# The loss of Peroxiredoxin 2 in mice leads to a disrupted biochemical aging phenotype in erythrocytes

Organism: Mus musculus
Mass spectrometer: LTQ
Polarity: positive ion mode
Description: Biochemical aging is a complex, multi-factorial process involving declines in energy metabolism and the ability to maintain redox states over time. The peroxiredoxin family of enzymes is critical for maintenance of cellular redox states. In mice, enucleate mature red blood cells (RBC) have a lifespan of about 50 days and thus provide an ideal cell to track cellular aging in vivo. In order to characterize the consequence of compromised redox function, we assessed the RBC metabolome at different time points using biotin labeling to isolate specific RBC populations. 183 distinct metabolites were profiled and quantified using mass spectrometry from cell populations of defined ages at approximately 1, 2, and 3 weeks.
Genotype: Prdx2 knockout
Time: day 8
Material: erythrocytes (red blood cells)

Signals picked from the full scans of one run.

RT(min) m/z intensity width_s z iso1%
5.10 723.0 1.2e4 2 - -
5.10 555.0 1.0e4 4 - -
5.11 575.5 3.9e4 1 - -
5.11 235.1 2.6e4 19 - -
5.11 405.3 2.0e4 3 - -
5.11 370.4 2.0e4 6 - -
5.11 724.4 1.7e4 4 - -
5.11 524.4 1.7e4 4 - -
5.11 457.3 1.7e4 8 - -
5.11 462.2 1.5e4 4 - -
5.12 330.1 7.4e4 5 - -
5.12 422.3 7.2e4 2 - -
5.12 459.1 5.2e4 2 - -
5.12 309.3 3.9e4 4 - -
5.12 335.2 3.1e4 6 - -
5.12 450.4 2.8e4 2 - -
5.12 194.3 2.3e4 5 - -
5.12 275.2 2.0e4 16 - -
5.12 435.5 8.7e4 7 - -
5.12 399.2 7.0e4 2 - -
5.12 423.3 6.7e4 2 - -
5.12 421.2 6.5e4 2 - -
5.12 415.2 6.3e4 3 - -
5.12 440.3 6.0e4 4 - -
5.12 273.2 4.3e4 5 - -
5.12 430.2 3.4e4 3 - -
5.12 458.0 3.4e4 1 - -
5.12 859.2 3.4e4 3 - -
5.12 310.1 3.3e4 3 - -
5.12 461.2 2.5e4 3 - -
5.12 816.6 2.5e4 5 - -
5.12 735.0 1.6e4 2 - -
5.12 487.2 1.4e4 4 - -
5.12 552.4 1.2e4 4 - -
5.13 454.0 8.5e4 16 - -
5.13 829.5 4.3e4 3 - -
5.13 449.6 3.3e4 4 - -
5.13 312.3 3.0e4 12 - -
5.13 414.3 2.8e4 2 - -
5.13 859.7 2.3e4 2 1 83
5.13 704.3 2.3e4 5 - -
5.13 707.4 2.2e4 6 - -
5.13 404.4 1.7e4 3 - -
5.13 747.3 1.7e4 2 - -
5.13 105.1 1.2e4 19 - -
5.13 597.5 1.1e4 5 - -
5.13 668.6 1.1e4 8 - -
5.14 510.6 7.3e4 4 - -
5.14 827.4 5.0e4 2 1 69
5.14 442.3 4.7e4 4 - -
5.14 257.2 3.3e4 6 - -
5.14 658.3 2.6e4 8 - -
5.14 393.3 2.6e4 9 - -
5.14 679.0 2.5e4 4 - -
5.14 807.5 2.5e4 2 - -
5.14 679.8 2.3e4 2 - -
5.14 530.4 1.8e4 4 - -
5.14 548.7 1.5e4 3 - -
5.14 691.8 1.4e4 4 - -
5.14 618.3 1.4e4 2 - -
5.14 642.6 1.3e4 4 - -
5.14 122.4 1.1e4 4 - -
5.14 492.0 1.0e4 3 - -
5.14 430.4 6.8e4 3 - -
5.14 533.1 6.0e4 2 - -
5.14 258.0 5.7e4 3 - -
5.14 305.2 5.0e4 2 - -
5.14 311.2 4.5e4 3 - -
5.14 304.1 4.4e4 3 - -
5.14 776.5 4.2e4 2 - -
5.14 610.6 3.4e4 2 - -
5.14 290.2 2.8e4 11 - -
5.14 572.3 2.7e4 5 - -
5.14 470.2 2.7e4 5 - -
5.14 334.1 2.6e4 2 - -
5.14 505.7 2.4e4 3 - -
5.14 296.2 2.2e4 8 - -
5.14 374.2 2.1e4 2 - -
5.14 554.5 2.1e4 2 - -
5.14 506.6 2.0e4 4 - -
5.14 545.4 1.9e4 4 - -
5.14 753.6 1.9e4 9 - -
5.14 488.2 1.9e4 4 - -
5.14 654.5 1.7e4 3 - -
5.14 650.5 1.5e4 8 - -
5.14 342.2 1.5e4 4 - -
5.14 833.6 1.5e4 4 - -
5.14 549.3 1.5e4 4 - -
5.14 594.3 1.4e4 8 - -
5.14 521.3 1.4e4 5 - -
5.15 306.1 8.6e4 2 - -
5.15 477.8 8.0e4 3 - -
5.15 836.1 6.6e4 4 1 34
5.15 388.4 5.3e4 2 - -
5.15 858.9 4.1e4 3 - -
5.15 455.1 3.8e4 2 - -
5.15 498.3 2.8e4 4 1 35
5.15 529.1 2.3e4 3 - -
5.15 469.3 2.2e4 3 - -
5.15 802.6 1.6e4 3 - -
